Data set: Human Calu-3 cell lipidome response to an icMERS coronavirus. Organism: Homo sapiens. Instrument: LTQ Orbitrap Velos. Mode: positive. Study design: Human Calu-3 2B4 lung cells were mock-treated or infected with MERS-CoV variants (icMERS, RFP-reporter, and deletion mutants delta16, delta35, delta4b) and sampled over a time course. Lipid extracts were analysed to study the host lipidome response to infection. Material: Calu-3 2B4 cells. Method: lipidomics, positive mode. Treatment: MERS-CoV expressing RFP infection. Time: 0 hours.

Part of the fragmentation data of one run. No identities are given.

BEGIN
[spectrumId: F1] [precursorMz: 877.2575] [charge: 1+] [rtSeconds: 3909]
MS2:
184.0693	7%
735.7907	7%
736.8228	6%
817.7142	100%
818.7332	43%
833.5954	5%
834.7233	4%
END

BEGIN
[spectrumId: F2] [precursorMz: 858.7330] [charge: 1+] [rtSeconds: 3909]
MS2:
124.9992	5%
184.0726	100%
185.0763	5%
678.6709	5%
858.7331	17%
END

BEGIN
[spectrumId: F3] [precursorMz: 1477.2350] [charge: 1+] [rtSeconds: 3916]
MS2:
601.6614	36%
602.7460	19%
603.6027	27%
604.6345	12%
873.6515	14%
874.6719	35%
875.7209	100%
876.6246	96%
877.6876	74%
878.6711	76%
879.7134	11%
901.7356	14%
913.9685	21%
978.0380	13%
1125.1786	13%
1197.7241	29%
1337.2272	17%
1386.3905	13%
1401.8124	17%
1443.2458	13%
1460.3881	34%
1461.1718	17%
END

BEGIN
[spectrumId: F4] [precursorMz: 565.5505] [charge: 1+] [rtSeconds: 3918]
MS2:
113.0248	18%
122.9967	5%
127.1363	19%
137.0299	7%
141.0396	18%
151.0672	6%
155.1051	27%
165.1695	6%
169.1157	28%
183.0966	30%
193.1066	4%
197.2016	23%
211.1170	12%
239.2186	17%
253.2133	57%
257.2074	12%
281.3239	7%
291.2708	58%
297.2377	52%
309.2657	100%
537.5779	5%
547.6933	10%
END

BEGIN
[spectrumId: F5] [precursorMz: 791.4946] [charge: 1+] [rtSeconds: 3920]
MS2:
183.9869	19%
321.9460	18%
417.4348	51%
435.4691	100%
605.6320	12%
606.6326	66%
645.6521	7%
648.7126	4%
649.7044	19%
650.7057	13%
667.7100	9%
693.7601	7%
731.6038	4%
772.7791	4%
773.8308	9%
774.5212	14%
END

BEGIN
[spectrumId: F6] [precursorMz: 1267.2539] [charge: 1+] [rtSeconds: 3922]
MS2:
1041.5256	6%
1070.5642	5%
1071.3544	5%
1126.9585	6%
1129.2365	32%
1143.4020	4%
1145.2231	6%
1160.0256	5%
1161.1312	28%
1180.0132	7%
1181.1918	8%
1208.3763	6%
1209.3175	6%
1210.0410	4%
1216.6124	21%
1217.2566	100%
1233.2549	58%
1234.0417	5%
1235.2659	5%
1249.9742	8%
1250.9972	12%
END

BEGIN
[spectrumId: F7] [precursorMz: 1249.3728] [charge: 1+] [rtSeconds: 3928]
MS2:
355.1532	11%
641.7320	10%
830.6262	12%
831.8404	8%
927.3505	8%
1028.1146	10%
1072.9734	9%
1074.0515	9%
1086.3076	9%
1087.8492	12%
1161.1198	19%
1162.0057	100%
1162.9739	9%
1165.6890	10%
1187.2629	14%
1191.3505	8%
1201.3092	12%
1214.1790	11%
1215.3058	15%
1217.1721	9%
1232.1459	35%
1233.1992	17%
END

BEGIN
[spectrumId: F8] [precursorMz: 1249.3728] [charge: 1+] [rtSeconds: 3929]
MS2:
625.0174	14%
672.5743	8%
804.9948	10%
864.9838	10%
874.5970	9%
999.0118	14%
1026.0544	11%
1027.3346	17%
1072.9956	18%
1085.1171	15%
1086.1111	15%
1087.0034	9%
1158.9227	11%
1160.1782	9%
1161.0236	100%
1162.0350	42%
1186.4633	9%
1188.5513	9%
1189.5103	13%
1190.1646	11%
1231.1523	19%
1232.1056	32%
END

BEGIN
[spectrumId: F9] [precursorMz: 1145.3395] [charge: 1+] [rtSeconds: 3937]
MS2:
266.9525	33%
281.0703	22%
327.0204	21%
340.9583	56%
341.9880	22%
343.0545	33%
355.0424	100%
356.0562	28%
357.1149	41%
371.1612	75%
372.1204	40%
373.1038	26%
429.0674	71%
430.2386	31%
431.0917	31%
445.2020	98%
446.2244	50%
447.0820	31%
519.0142	22%
520.1908	26%
622.8195	21%
1057.7634	23%
END

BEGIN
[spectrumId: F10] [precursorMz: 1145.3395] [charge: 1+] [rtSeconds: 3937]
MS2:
250.9599	15%
267.0704	21%
281.0132	27%
285.0605	18%
324.9689	10%
341.0529	43%
342.0402	23%
355.0973	86%
356.0532	34%
371.1043	91%
372.1601	29%
429.1695	67%
430.1519	41%
445.1602	100%
446.1971	61%
503.1240	18%
983.2451	11%
1056.8254	30%
1057.8948	11%
1086.2701	15%
1130.7402	13%
1145.3275	43%
END

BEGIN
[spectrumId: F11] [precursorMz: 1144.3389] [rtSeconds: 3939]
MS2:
250.9346	7%
267.0510	20%
281.0879	26%
325.0880	12%
327.1441	9%
341.0759	43%
344.8938	7%
355.0817	84%
359.0672	13%
371.0993	96%
429.1223	100%
445.1420	99%
503.1591	22%
519.3148	25%
889.1311	8%
968.1360	6%
1056.2720	16%
1057.0566	15%
1084.8556	14%
1126.1636	15%
1126.9675	12%
1130.9451	6%
END

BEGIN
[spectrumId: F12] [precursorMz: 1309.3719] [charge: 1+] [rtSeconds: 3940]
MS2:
280.9582	11%
342.0942	15%
355.1428	53%
356.1370	27%
357.1704	9%
429.2307	48%
430.1944	16%
431.2252	24%
503.2190	13%
504.2217	15%
728.7617	10%
1015.1769	9%
1074.1731	10%
1088.3748	10%
1134.0596	20%
1148.1405	21%
1222.0511	45%
1259.7316	23%
1260.8658	92%
1261.4718	100%
1275.4158	33%
1291.8865	14%
END

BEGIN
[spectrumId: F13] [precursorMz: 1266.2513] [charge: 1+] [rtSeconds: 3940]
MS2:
281.2880	20%
643.5274	24%
822.1916	18%
845.9939	27%
941.0190	18%
1026.8115	17%
1050.0103	19%
1070.1918	21%
1104.7499	25%
1128.0684	25%
1179.0565	68%
1179.9999	58%
1183.1895	26%
1207.5078	49%
1216.2345	63%
1223.0178	19%
1231.2426	35%
1232.2273	38%
1249.2388	100%
1250.2148	59%
1251.2296	20%
1252.5665	19%
END

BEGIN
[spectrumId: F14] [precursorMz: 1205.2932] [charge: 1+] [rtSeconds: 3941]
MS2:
266.9324	19%
280.9451	26%
341.0566	37%
341.9623	13%
343.1333	13%
355.0535	100%
356.0254	30%
357.1124	37%
371.0703	50%
372.1247	32%
373.1121	16%
429.0947	47%
430.0761	16%
431.0908	16%
445.1873	62%
446.1217	44%
447.1234	30%
519.2057	16%
521.1916	22%
1118.0095	31%
1118.9412	21%
1155.1484	18%
END

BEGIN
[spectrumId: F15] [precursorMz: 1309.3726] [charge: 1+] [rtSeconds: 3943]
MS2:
281.1344	19%
342.0589	10%
355.1118	64%
356.0998	16%
429.1754	28%
430.2494	22%
503.1521	34%
504.3196	17%
1013.0003	10%
1059.1227	10%
1086.2798	11%
1147.1283	9%
1181.4728	13%
1205.4399	9%
1221.1648	99%
1222.1115	23%
1230.3187	11%
1242.8501	9%
1249.9484	9%
1259.8805	45%
1260.4872	100%
1274.4330	50%
END

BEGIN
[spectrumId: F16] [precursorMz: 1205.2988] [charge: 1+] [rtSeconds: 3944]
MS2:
266.9846	29%
281.0899	35%
282.1033	10%
285.3014	9%
325.0802	26%
341.0493	65%
342.0850	30%
355.0755	100%
356.1891	46%
371.2123	95%
372.1416	40%
429.1992	55%
430.2337	35%
445.1849	85%
446.1946	47%
503.1977	22%
519.3188	16%
520.3083	16%
984.2619	9%
1116.9467	31%
1117.9325	30%
1187.3202	13%
END

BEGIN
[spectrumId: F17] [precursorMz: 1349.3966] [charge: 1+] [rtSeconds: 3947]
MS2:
725.1141	16%
779.0187	17%
804.3804	23%
826.8944	31%
1100.1500	23%
1121.6138	12%
1137.3475	25%
1139.1945	15%
1174.1090	22%
1188.2008	100%
1189.2130	16%
1209.4771	16%
1250.1167	17%
1261.4305	71%
1262.1874	75%
1288.3778	20%
1315.1362	12%
1323.1401	15%
1332.2568	20%
1333.0284	32%
1333.8413	34%
1336.2075	16%
END

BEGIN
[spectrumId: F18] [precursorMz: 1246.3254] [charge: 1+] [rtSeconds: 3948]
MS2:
311.2891	14%
539.4586	8%
620.7952	7%
709.8631	8%
843.9836	8%
863.0437	12%
877.1544	14%
915.7689	7%
925.9314	11%
951.2050	18%
967.2366	12%
1025.1136	24%
1030.2786	8%
1071.0752	7%
1085.0948	25%
1159.0714	100%
1160.0847	11%
1186.3500	13%
1187.1610	7%
1213.3745	7%
1216.6188	9%
1229.3496	26%
END

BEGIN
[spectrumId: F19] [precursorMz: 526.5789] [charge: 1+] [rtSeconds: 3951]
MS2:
268.2995	20%
269.3026	26%
270.3061	3%
272.2940	2%
273.2976	3%
296.3307	18%
297.3337	27%
298.3372	5%
300.3252	2%
301.3287	3%
507.5683	22%
508.5715	7%
526.5810	100%
END

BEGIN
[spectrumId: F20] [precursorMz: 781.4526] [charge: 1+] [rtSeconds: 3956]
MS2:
340.0154	17%
389.4052	46%
406.3685	4%
407.4453	100%
764.3204	23%
END

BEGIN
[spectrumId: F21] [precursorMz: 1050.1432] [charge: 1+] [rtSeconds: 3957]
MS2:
268.2994	11%
269.3026	9%
296.3306	11%
297.3337	9%
507.5679	6%
524.5751	49%
525.5779	100%
526.5811	58%
527.5847	5%
END

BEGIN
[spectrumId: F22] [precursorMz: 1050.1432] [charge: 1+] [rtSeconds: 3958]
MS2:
524.8747	68%
525.6415	100%
526.4540	50%
END

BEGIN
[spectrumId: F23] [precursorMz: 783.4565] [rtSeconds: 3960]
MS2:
184.0573	5%
340.0836	16%
341.0580	8%
342.0477	22%
389.4336	57%
390.4152	23%
407.4357	100%
408.4680	53%
723.5998	25%
724.6350	19%
766.2491	58%
END

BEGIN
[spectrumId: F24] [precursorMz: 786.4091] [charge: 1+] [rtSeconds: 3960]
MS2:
184.0725	100%
339.2881	9%
395.3504	18%
786.4116	15%
END

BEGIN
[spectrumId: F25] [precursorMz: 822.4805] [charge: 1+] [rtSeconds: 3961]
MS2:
183.9817	100%
637.6745	4%
639.5529	4%
681.7350	9%
724.6659	6%
763.0401	7%
763.6670	67%
779.6036	31%
804.6586	17%
END

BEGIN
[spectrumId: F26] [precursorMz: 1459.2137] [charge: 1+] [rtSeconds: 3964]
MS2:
853.5952	68%
857.5876	13%
859.6381	17%
867.4899	73%
868.1508	16%
871.5023	52%
879.5907	22%
881.5309	13%
885.4781	100%
1160.1550	14%
1161.0398	27%
1235.0914	41%
1248.1730	18%
1249.1553	41%
1263.1641	21%
1323.1180	74%
1336.5540	15%
1337.3181	62%
1372.0482	25%
1411.0961	49%
1425.1638	81%
1427.1317	53%
END

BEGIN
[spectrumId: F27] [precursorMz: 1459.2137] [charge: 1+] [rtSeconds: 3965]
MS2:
871.5405	6%
885.6318	5%
1160.0317	9%
1233.1522	5%
1233.9971	26%
1247.2410	6%
1248.1877	29%
1262.2336	9%
1321.0804	9%
1322.0944	58%
1335.4336	24%
1336.1725	100%
1351.4255	11%
1352.2754	31%
1371.0127	4%
1410.0334	85%
1424.1099	85%
1425.0673	8%
1426.1801	40%
1442.2919	10%
END

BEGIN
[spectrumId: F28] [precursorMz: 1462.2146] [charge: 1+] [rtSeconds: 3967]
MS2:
587.6025	46%
599.7444	13%
601.7280	40%
855.7383	10%
861.6320	100%
863.5667	33%
869.6833	10%
872.6743	9%
873.6119	28%
875.6499	98%
887.5848	22%
1163.2346	13%
1236.2324	21%
1237.2592	23%
1250.4008	11%
1251.1715	14%
1325.2286	28%
1339.1635	65%
1355.5604	12%
1413.2412	32%
1427.3793	23%
1429.1165	15%
END

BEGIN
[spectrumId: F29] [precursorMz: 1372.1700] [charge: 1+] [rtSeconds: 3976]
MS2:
1251.0044	14%
1338.4103	24%
1339.0924	100%
1355.1615	5%
END

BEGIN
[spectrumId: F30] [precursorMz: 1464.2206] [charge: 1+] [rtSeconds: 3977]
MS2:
95.0847	6%
144.9034	4%
195.8180	4%
256.9570	12%
265.2507	6%
274.9681	100%
587.5052	5%
589.5179	47%
601.5171	40%
603.5316	8%
END

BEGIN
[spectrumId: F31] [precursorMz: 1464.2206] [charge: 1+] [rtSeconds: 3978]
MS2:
587.6136	5%
589.5810	32%
601.5439	30%
603.5967	5%
849.6168	6%
861.5676	12%
863.5450	92%
875.5242	95%
877.5293	14%
889.6664	8%
1464.2261	100%
END

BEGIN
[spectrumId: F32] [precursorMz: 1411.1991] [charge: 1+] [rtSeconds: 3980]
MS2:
549.4094	6%
563.6268	5%
575.5771	5%
589.6349	6%
809.4570	6%
810.4714	4%
823.5748	14%
835.3037	6%
837.2729	19%
849.5182	16%
850.6333	5%
863.5638	13%
864.8228	4%
877.6155	4%
1160.9524	5%
1234.9877	29%
1248.9724	25%
1306.9705	6%
1322.4401	20%
1323.1676	100%
1394.1476	6%
1395.0892	7%
END

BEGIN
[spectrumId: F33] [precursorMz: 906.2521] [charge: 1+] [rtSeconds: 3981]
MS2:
147.0653	20%
149.0445	34%
184.0729	18%
207.0318	19%
221.0839	75%
225.0423	27%
239.0945	15%
266.9984	18%
281.0504	57%
285.0090	19%
295.1025	5%
299.0608	25%
326.9645	6%
341.0170	94%
344.9756	5%
355.0689	100%
359.0276	42%
400.9836	19%
415.0358	20%
418.9940	4%
429.0875	33%
475.0020	5%
END

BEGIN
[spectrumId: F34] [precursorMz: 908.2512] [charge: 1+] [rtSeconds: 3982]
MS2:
147.0651	34%
149.0444	51%
207.0316	25%
221.0837	100%
222.0839	21%
225.0422	35%
239.0943	21%
281.0503	64%
282.0503	22%
283.0471	21%
285.0088	23%
299.0607	30%
341.0167	93%
342.0173	44%
343.0146	48%
355.0686	97%
356.0694	49%
357.0664	52%
359.0273	41%
361.0251	23%
429.0869	22%
431.0850	23%
END

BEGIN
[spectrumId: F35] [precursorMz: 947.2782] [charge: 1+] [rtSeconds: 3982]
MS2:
440.4581	14%
541.5712	18%
602.0890	13%
603.5549	21%
647.8138	13%
655.6449	13%
784.8149	21%
797.7491	13%
822.8033	21%
864.6951	24%
865.6878	31%
869.8608	14%
886.7117	50%
887.7318	44%
889.7478	13%
895.5995	16%
911.3340	27%
912.1005	21%
917.9811	16%
928.8713	83%
929.8606	100%
940.1296	13%
END

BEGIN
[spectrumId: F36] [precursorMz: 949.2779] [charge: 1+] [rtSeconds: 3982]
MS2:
325.2684	18%
353.1705	19%
435.2755	19%
446.2144	13%
551.7499	36%
591.3470	16%
655.4874	19%
765.2550	19%
817.6142	20%
865.2050	18%
866.7146	20%
867.9269	48%
889.8602	69%
906.7011	15%
910.0527	17%
914.0370	13%
920.4860	16%
922.8802	19%
931.3427	79%
932.0470	100%
932.8596	13%
942.5633	17%
END

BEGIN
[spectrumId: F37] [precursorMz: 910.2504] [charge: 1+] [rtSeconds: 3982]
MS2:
147.0651	47%
149.0443	90%
151.0412	26%
207.0316	32%
221.0836	100%
222.0843	36%
223.0798	43%
225.0420	46%
266.9982	35%
281.0500	61%
282.0505	38%
283.0470	53%
285.0085	32%
287.0055	27%
299.0601	34%
341.0163	63%
342.0172	50%
343.0143	84%
355.0686	29%
357.0663	46%
359.0289	27%
361.0247	39%
END

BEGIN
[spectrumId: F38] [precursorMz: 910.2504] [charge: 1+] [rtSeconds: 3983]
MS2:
267.0087	6%
268.9897	6%
281.0611	10%
282.0607	5%
283.0582	10%
341.0429	16%
342.0760	13%
343.0385	24%
344.0653	8%
345.0452	6%
355.1042	34%
356.1055	32%
357.0908	48%
358.0950	17%
359.0726	15%
429.1359	42%
430.1617	50%
431.1426	100%
432.1299	49%
433.1049	39%
505.1786	6%
893.2533	9%
END

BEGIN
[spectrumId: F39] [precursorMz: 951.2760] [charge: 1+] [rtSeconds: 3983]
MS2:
546.5493	23%
579.7211	16%
594.9416	15%
669.0763	16%
689.9537	13%
709.7282	12%
729.2446	19%
730.2047	15%
862.1430	14%
863.0159	81%
864.0024	38%
865.7932	100%
866.8979	79%
890.9037	13%
891.8625	20%
893.0386	30%
898.0254	15%
920.0461	14%
933.0584	27%
934.0123	90%
934.8763	14%
936.8895	13%
END

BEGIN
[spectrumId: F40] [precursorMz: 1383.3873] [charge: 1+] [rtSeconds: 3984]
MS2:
340.9355	10%
355.1427	23%
355.9856	22%
357.0634	16%
369.2554	12%
429.1500	62%
430.2519	33%
431.2000	16%
503.1605	13%
504.2538	34%
505.2027	18%
578.0909	11%
849.5034	13%
1277.3196	12%
1295.0020	11%
1295.8696	48%
1296.8347	34%
1319.0718	18%
1333.8474	16%
1334.5872	53%
1335.3190	100%
1349.3364	38%
END

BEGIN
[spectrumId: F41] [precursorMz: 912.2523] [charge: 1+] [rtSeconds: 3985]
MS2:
268.9337	9%
283.0332	15%
341.0273	11%
342.0752	13%
343.0324	28%
344.0130	18%
345.0183	16%
355.0650	22%
356.1141	27%
357.0739	57%
358.0811	35%
359.0649	34%
360.0849	11%
429.1408	22%
430.1155	39%
431.1103	100%
432.1123	87%
433.0944	90%
434.0766	29%
435.0847	18%
507.1653	10%
895.1442	13%
END

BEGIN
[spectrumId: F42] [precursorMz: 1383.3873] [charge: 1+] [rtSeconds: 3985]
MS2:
281.0187	13%
324.9665	9%
340.9778	12%
342.0106	10%
355.0736	32%
356.0556	14%
371.0246	6%
429.0424	35%
430.0910	28%
503.1677	17%
504.1684	14%
809.4337	7%
1161.0385	9%
1188.0714	6%
1206.8915	14%
1220.9030	23%
1279.3835	6%
1294.9967	56%
1296.1157	18%
1332.5486	13%
1334.1289	100%
1348.2480	35%
END

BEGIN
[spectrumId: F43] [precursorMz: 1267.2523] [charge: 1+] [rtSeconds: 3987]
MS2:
609.7307	30%
610.6964	10%
660.3602	11%
731.2023	10%
745.4717	12%
784.4849	10%
1014.2265	11%
1017.8799	13%
1097.8831	11%
1107.1292	13%
1162.4075	10%
1167.3054	18%
1179.4558	17%
1180.9539	70%
1181.9850	38%
1183.2316	11%
1209.1008	41%
1221.1854	19%
1225.2180	17%
1251.2450	100%
1252.1650	33%
1253.0702	17%
END

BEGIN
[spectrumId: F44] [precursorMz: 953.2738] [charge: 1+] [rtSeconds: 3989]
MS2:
94.8968	68%
103.0837	74%
217.7748	75%
294.8301	100%
339.8509	87%
451.6621	69%
486.5342	86%
518.4053	81%
561.3951	72%
571.5436	78%
853.6818	93%
917.9063	93%
938.7878	78%
END

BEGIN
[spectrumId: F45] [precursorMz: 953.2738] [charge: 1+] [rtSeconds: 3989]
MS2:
475.2184	11%
537.1075	18%
546.5878	12%
570.6243	11%
730.3561	18%
731.1030	20%
845.7486	14%
846.7283	11%
864.9108	97%
865.9238	22%
867.7812	33%
868.7603	31%
870.6036	15%
876.7195	14%
892.2410	20%
893.2283	28%
893.8674	100%
894.8311	47%
909.7211	18%
934.7710	47%
935.8636	84%
936.7930	18%
END

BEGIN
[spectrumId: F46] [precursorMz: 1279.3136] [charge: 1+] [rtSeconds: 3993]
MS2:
266.9624	16%
281.0301	25%
324.9651	17%
327.0247	17%
341.0775	43%
342.0903	19%
343.0688	13%
355.1273	100%
356.1177	33%
357.1666	33%
371.1798	69%
372.1371	35%
373.1754	20%
429.0754	48%
430.1466	42%
431.2250	34%
445.1640	62%
446.2200	34%
447.1660	27%
503.2521	22%
1192.1283	47%
1262.2678	22%
END

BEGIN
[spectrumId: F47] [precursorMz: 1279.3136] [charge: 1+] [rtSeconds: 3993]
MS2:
267.0324	15%
281.1483	29%
324.9941	22%
327.1116	11%
341.0442	47%
342.0320	20%
355.1499	100%
356.1368	29%
371.1519	80%
372.1757	31%
429.1771	76%
430.2578	37%
445.1295	60%
446.1334	42%
503.3188	25%
504.2773	15%
519.2585	18%
520.2095	24%
1103.1693	19%
1117.2556	21%
1190.9677	92%
1261.1661	17%
END

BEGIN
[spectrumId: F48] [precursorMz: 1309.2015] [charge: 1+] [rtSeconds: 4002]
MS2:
1189.2559	7%
1190.1058	24%
1277.5017	24%
1278.1508	100%
1294.1832	10%
END

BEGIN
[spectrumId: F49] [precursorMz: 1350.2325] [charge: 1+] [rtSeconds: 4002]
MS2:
355.2587	32%
623.4460	16%
630.6719	14%
743.5316	16%
802.8497	15%
828.8361	36%
892.7811	16%
1055.3607	20%
1099.8615	15%
1123.5687	34%
1128.8046	14%
1130.9517	28%
1145.2922	16%
1162.3113	22%
1175.4968	20%
1190.0305	27%
1248.0547	43%
1263.0681	58%
1264.2373	100%
1292.2439	27%
1334.5159	59%
1335.5839	18%
END

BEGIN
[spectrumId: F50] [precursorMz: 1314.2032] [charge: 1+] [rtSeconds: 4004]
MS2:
1192.3490	6%
1193.1349	19%
1281.0358	100%
1297.2203	9%
1314.2101	28%
END

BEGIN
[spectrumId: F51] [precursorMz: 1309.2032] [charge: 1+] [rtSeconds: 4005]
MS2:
1101.0745	5%
1188.3386	5%
1189.1306	27%
1277.0889	100%
1292.5380	4%
1293.2418	11%
END

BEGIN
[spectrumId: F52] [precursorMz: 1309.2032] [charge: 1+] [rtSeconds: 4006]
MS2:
1100.1713	4%
1114.2014	4%
1188.1985	25%
1276.1278	100%
1292.1979	16%
END

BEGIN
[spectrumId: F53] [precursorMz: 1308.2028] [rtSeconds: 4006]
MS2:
1098.9858	7%
1113.0137	6%
1187.0370	34%
1275.0149	100%
1291.1726	12%
END

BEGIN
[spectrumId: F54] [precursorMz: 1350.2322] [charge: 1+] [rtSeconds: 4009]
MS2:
401.9645	33%
631.8054	24%
725.7655	24%
931.2131	23%
970.6743	32%
1042.2075	51%
1052.9530	31%
1093.9042	28%
1100.9934	91%
1152.0475	27%
1162.5231	43%
1173.2062	41%
1188.2681	24%
1189.1553	35%
1191.2000	35%
1197.4512	25%
1247.1960	22%
1263.1121	100%
1266.7935	29%
1314.4969	26%
1316.1281	24%
1333.0148	59%
END

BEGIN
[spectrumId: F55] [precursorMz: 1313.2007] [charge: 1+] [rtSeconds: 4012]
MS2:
1104.0808	8%
1118.1576	6%
1190.3281	6%
1191.2477	13%
1192.1544	53%
1279.5826	26%
1280.2458	100%
1280.8772	5%
1296.0443	42%
END

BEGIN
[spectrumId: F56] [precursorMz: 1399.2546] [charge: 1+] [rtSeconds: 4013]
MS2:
823.4645	5%
851.5271	6%
1101.0507	9%
1115.1646	5%
1175.0782	8%
1188.1097	9%
1189.0681	46%
1263.0852	14%
1275.3881	4%
1276.9939	100%
1292.4142	15%
1293.1957	47%
1351.1415	18%
1365.2272	9%
1367.0516	6%
END

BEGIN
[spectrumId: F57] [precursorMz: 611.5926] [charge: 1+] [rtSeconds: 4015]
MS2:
147.0656	16%
149.0446	36%
221.0835	68%
222.0828	21%
251.3067	11%
266.9995	20%
267.9973	20%
281.0503	28%
282.0521	25%
285.0074	31%
286.0092	13%
299.0621	20%
342.2693	10%
355.0688	74%
356.0693	100%
357.0657	35%
397.9267	9%
400.9850	17%
401.9820	20%
494.9433	11%
562.6140	12%
611.5868	59%
END

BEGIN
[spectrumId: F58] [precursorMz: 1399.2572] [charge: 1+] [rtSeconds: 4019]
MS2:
1100.2643	10%
1114.1182	6%
1174.1803	12%
1187.1200	10%
1188.1318	51%
1202.2621	4%
1261.3428	4%
1262.1432	21%
1275.2538	25%
1276.1954	100%
1276.8556	5%
1291.5015	17%
1292.2197	56%
1350.1772	22%
1364.3030	14%
1366.2823	5%
END

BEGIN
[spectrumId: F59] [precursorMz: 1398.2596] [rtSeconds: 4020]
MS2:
1099.0441	8%
1113.0170	5%
1173.0510	9%
1187.0338	38%
1261.1427	17%
1275.0260	100%
1291.0247	41%
1349.0878	18%
1363.1334	8%
1365.2681	4%
END

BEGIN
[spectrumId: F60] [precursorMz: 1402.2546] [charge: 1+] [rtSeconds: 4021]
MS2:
1103.1464	8%
1117.1797	7%
1177.1371	10%
1189.0704	6%
1190.1880	11%
1191.0750	33%
1264.3792	7%
1265.1149	22%
1277.0507	12%
1278.2363	37%
1279.1459	100%
1292.9587	4%
1294.4070	16%
1295.1796	42%
1353.0574	33%
1367.1665	18%
1369.2365	7%
END

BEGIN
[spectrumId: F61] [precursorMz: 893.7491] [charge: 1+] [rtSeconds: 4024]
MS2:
146.9813	14%
184.0727	100%
185.0759	11%
524.5749	24%
688.6218	5%
710.6016	6%
877.7617	6%
879.7580	6%
END

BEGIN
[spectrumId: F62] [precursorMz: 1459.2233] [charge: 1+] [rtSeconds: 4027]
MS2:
327.0351	10%
589.7211	18%
730.5365	18%
849.4624	18%
853.5793	13%
871.6594	20%
885.4779	13%
897.7355	17%
899.6884	14%
1113.1068	9%
1146.8787	9%
1235.0513	32%
1248.2748	19%
1249.1555	46%
1321.2075	10%
1323.0645	100%
1337.2782	74%
1353.2799	18%
1372.1127	9%
1411.1315	34%
1425.1655	63%
1427.1971	22%
END

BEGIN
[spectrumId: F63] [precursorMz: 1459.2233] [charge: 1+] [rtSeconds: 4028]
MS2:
1234.0951	6%
1248.1361	21%
1262.1565	10%
1321.4296	5%
1322.0789	22%
1335.3864	23%
1336.1416	100%
1351.3582	9%
1352.1217	41%
1353.1014	4%
1410.1119	36%
1424.1548	36%
1426.3270	8%
END
